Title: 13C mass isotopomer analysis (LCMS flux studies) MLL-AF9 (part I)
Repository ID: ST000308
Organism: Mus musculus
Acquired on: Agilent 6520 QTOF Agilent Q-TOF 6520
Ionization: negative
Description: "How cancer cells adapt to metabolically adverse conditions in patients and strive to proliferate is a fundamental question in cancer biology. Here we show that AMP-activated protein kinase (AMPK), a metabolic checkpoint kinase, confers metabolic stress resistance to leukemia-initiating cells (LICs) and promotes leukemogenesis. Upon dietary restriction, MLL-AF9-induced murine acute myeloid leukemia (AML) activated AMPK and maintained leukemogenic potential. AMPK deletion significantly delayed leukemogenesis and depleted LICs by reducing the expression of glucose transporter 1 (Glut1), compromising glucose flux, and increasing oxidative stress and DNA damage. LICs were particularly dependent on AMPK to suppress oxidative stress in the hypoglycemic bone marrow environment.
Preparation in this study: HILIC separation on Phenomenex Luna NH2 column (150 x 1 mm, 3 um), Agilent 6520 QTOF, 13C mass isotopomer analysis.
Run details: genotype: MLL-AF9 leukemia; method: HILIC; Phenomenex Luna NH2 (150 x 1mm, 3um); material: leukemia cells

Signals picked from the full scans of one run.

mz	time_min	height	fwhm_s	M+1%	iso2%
278.860	16.06	1.5e3	15	-	-
295.879	16.06	1.4e3	13	-	-
256.906	16.06	1.3e3	11	-	-
572.762	16.06	1.2e3	10	-	-
178.883	16.07	5.3e3	9	13	-
96.969	16.07	5.2e3	20	-	-
436.809	16.07	4.9e3	12	18	-
274.874	16.07	4.9e3	11	-	-
392.858	16.07	4.6e3	16	-	-
372.858	16.07	4.5e3	22	-	-
196.898	16.07	3.2e3	4	-	-
175.945	16.07	3.1e3	17	-	-
454.818	16.07	2.8e3	15	-	-
452.823	16.07	1.9e3	16	21	-
354.849	16.07	1.8e3	15	-	-
298.869	16.07	1.8e3	13	-	-
450.834	16.07	1.5e3	16	-	-
476.828	16.07	1.3e3	14	41	88
572.758	16.07	1.3e3	13	-	-
514.781	16.09	2.7e3	12	-	-
352.852	16.09	2.5e3	12	-	-
297.868	16.09	2.3e3	12	-	-
494.782	16.09	2.0e3	13	36	-
432.822	16.09	1.9e3	13	-	-
276.881	16.09	1.9e3	6	-	-
116.928	16.09	1.4e3	11	-	-
132.896	16.09	1.3e3	18	-	-
394.846	16.11	5.4e3	12	13	22
176.894	16.11	3.0e3	10	-	-
78.959	16.11	2.8e3	21	-	-
316.880	16.11	2.8e3	11	-	-
272.884	16.11	2.5e3	14	-	-
158.926	16.11	1.8e3	16	-	-
776.211	16.11	1.7e3	19	-	-
138.926	16.11	1.4e3	15	-	-
325.180	16.11	1.3e3	25	-	-
175.947	16.12	3.3e3	21	-	-
315.880	16.12	2.7e3	16	-	-
559.067	16.12	2.2e3	34	43	-
332.898	16.12	1.5e3	6	-	-
714.213	16.16	1.8e3	26	-	-
678.235	16.17	2.3e3	26	-	-
991.683	16.19	4.5e3	5	11	-
991.691	16.21	5.4e3	9	9	-
991.489	16.21	4.9e3	8	17	-
991.291	16.21	4.2e3	7	35	-
991.887	16.21	3.5e3	8	-	-
356.848	16.21	3.4e3	6	-	-
992.087	16.21	2.5e3	9	-	-
825.909	16.21	1.8e3	7	126	-
826.075	16.21	1.7e3	10	89	-
991.090	16.22	1.5e3	8	-	-
217.003	16.24	2.3e3	64	-	-
275.090	16.26	3.3e3	10	-	-
346.120	16.26	1.5e3	5	-	-
325.030	16.26	1.4e3	18	-	-
360.137	16.27	1.6e3	8	-	-
317.100	16.29	5.6e3	8	25	12
458.061	16.29	4.7e3	8	19	-
679.151	16.29	1.8e3	9	-	-
759.106	16.29	1.4e3	10	41	-
243.063	16.29	1.4e3	8	-	-
282.030	16.29	1.2e3	9	-	-
113.035	16.31	1.4e3	10	-	-
176.893	16.36	1.4e3	12	-	-
489.273	16.36	1.3e3	22	-	-
128.035	16.37	1.4e3	32	-	-
132.030	16.39	2.9e3	12	-	-
155.045	16.39	2.8e3	8	-	-
366.064	16.39	2.5e3	10	-	-
168.036	16.39	1.8e3	5	-	-
328.059	16.39	1.4e3	9	-	-
440.027	16.41	4.8e3	8	28	-
365.060	16.41	3.6e3	8	-	-
482.007	16.41	3.5e3	9	-	-
460.028	16.41	2.2e3	6	-	-
246.060	16.41	2.0e3	9	-	-
338.891	16.41	1.7e3	9	-	-
725.109	16.41	1.6e3	6	-	-
579.982	16.41	1.2e3	9	-	-
420.009	16.42	3.6e3	9	30	64
384.031	16.42	2.9e3	9	23	-
288.943	16.42	2.3e3	12	-	-
262.058	16.44	3.7e3	7	-	-
346.055	16.44	2.5e3	24	-	-
781.323	16.44	2.3e3	9	82	-
244.047	16.44	1.5e3	8	-	-
956.980	16.44	1.3e3	7	-	-
515.275	16.44	1.3e3	12	-	-
259.056	16.44	1.2e3	8	-	-
319.078	16.46	4.9e3	8	-	-
308.075	16.47	2.0e3	23	-	-
271.156	16.47	1.5e3	7	-	-
670.226	16.47	1.3e3	11	-	-
199.804	16.47	1.2e3	18	-	-
286.911	16.49	3.6e3	23	-	-
685.200	16.49	2.2e3	9	34	25
195.810	16.49	1.7e3	27	-	-
234.006	16.51	1.9e3	7	-	-
443.131	16.51	1.4e3	19	-	-
